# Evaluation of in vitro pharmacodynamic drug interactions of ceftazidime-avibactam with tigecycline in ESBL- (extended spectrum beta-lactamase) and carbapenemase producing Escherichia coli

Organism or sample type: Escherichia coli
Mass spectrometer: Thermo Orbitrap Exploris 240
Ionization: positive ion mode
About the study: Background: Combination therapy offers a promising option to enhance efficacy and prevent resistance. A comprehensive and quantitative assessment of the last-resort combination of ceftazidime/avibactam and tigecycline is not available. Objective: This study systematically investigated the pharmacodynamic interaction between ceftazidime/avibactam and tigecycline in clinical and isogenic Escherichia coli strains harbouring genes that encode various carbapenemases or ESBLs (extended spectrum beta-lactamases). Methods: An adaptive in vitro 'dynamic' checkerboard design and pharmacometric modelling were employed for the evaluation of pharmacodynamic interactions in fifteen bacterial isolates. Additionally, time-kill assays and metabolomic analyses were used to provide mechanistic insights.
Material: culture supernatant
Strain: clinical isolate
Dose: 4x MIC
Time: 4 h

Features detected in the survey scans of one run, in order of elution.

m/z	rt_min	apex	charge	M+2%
392.1813	2.21	3.4e6	1	-
343.2356	2.21	2.6e6	-	-
130.0496	2.21	1.5e6	-	-
364.2203	2.21	1.4e6	-	-
102.1024	2.21	1.2e6	-	-
380.1944	2.21	1.0e6	1	-
123.0915	2.21	8.8e5	-	-
231.1763	2.21	7.2e5	-	-
188.1279	2.21	4.6e5	-	-
463.2182	2.21	4.6e5	-	-
231.1777	2.22	8.2e5	-	-
347.1594	2.22	4.6e5	-	-
120.0806	2.24	3.2e6	1	-
669.4534	2.24	3.2e6	1	-
211.1439	2.24	2.6e6	-	-
70.0639	2.24	2.2e6	-	-
408.2489	2.24	2.1e6	-	-
306.1444	2.24	1.6e6	1	-
592.3809	2.24	1.4e6	1	37
570.3851	2.24	1.2e6	1	-
233.1771	2.24	6.9e5	-	-
780.5212	2.24	6.1e5	-	-
647.3750	2.24	5.9e5	1	-
673.4483	2.24	4.9e5	-	-
321.1439	2.24	4.8e5	-	-
371.1809	2.25	4.7e6	1	-
657.4535	2.25	3.4e6	1	-
323.1387	2.25	1.0e6	-	-
215.1024	2.25	9.7e5	-	-
219.0795	2.25	9.1e5	-	-
456.2338	2.25	8.1e5	-	-
649.3427	2.25	6.5e5	-	-
280.1673	2.25	6.2e5	-	-
229.1612	2.25	5.1e5	-	-
203.1388	2.25	5.1e5	-	-
514.3228	2.27	1.7e6	-	-
482.2967	2.27	1.5e6	1	-
410.1705	2.27	1.2e6	1	-
271.1650	2.27	1.2e6	-	-
309.1806	2.27	6.2e5	-	-
303.1697	2.27	4.7e5	-	-
768.5213	2.29	1.1e6	-	-
289.1391	2.29	9.4e5	-	-
136.0615	2.29	8.9e5	-	-
231.1622	2.29	8.8e5	-	-
224.0915	2.29	6.9e5	-	-
229.1464	2.29	5.4e5	-	-
601.3432	2.30	8.0e5	-	-
229.1620	2.32	6.2e5	-	-
300.1550	2.33	1.8e6	-	-
259.1286	2.33	5.8e5	-	-
233.1282	2.33	5.2e5	-	-
377.1450	2.35	1.4e6	1	-
74.0599	2.35	8.3e5	-	-
515.3263	2.35	5.1e5	-	-
362.2103	2.35	5.0e5	-	-
374.1707	2.35	4.8e5	-	-
337.2229	2.36	7.1e5	-	-
539.2854	2.36	6.2e5	-	-
229.1473	2.36	5.8e5	-	-
677.4336	2.38	8.8e5	1	-
378.2383	2.38	8.6e5	1	-
139.0500	2.39	2.7e6	-	-
449.2728	2.39	1.1e6	1	-
659.4326	2.39	6.7e5	-	-
356.2651	2.39	5.5e5	-	-
505.3014	2.41	5.6e6	1	-
99.0915	2.41	3.7e6	-	-
643.4377	2.41	2.8e6	1	-
277.1178	2.41	2.7e6	1	-
754.5059	2.41	1.8e6	1	-
268.1036	2.41	8.9e5	-	-
303.1911	2.41	8.0e5	-	-
553.2287	2.41	7.1e5	1	-
545.3731	2.41	5.8e5	-	-
74.0963	2.41	4.7e5	-	-
306.1081	2.43	1.9e6	1	-
657.3959	2.43	1.6e6	-	-
360.1947	2.43	1.6e6	1	-
604.3333	2.43	7.6e5	1	-
525.3751	2.43	7.2e5	-	-
698.3955	2.43	5.6e5	-	-
465.2466	2.43	5.5e5	-	-
561.4043	2.43	5.4e5	-	-
615.3587	2.44	2.6e6	1	-
288.0975	2.44	1.4e6	1	-
550.2863	2.44	1.4e6	1	-
231.1635	2.44	5.8e5	-	-
618.3488	2.44	5.0e5	-	-
328.0902	2.44	4.9e5	-	-
199.1803	2.46	2.0e6	1	-
489.3639	2.46	9.7e5	-	-
209.1283	2.46	8.2e5	-	-
521.2963	2.46	6.2e5	-	-
572.4009	2.47	3.1e6	1	-
376.2227	2.47	2.7e6	1	-
560.4011	2.47	1.5e6	-	-
537.3752	2.47	1.0e6	-	-
61.2968	2.47	9.0e5	-	-
426.3072	2.47	6.5e5	-	-
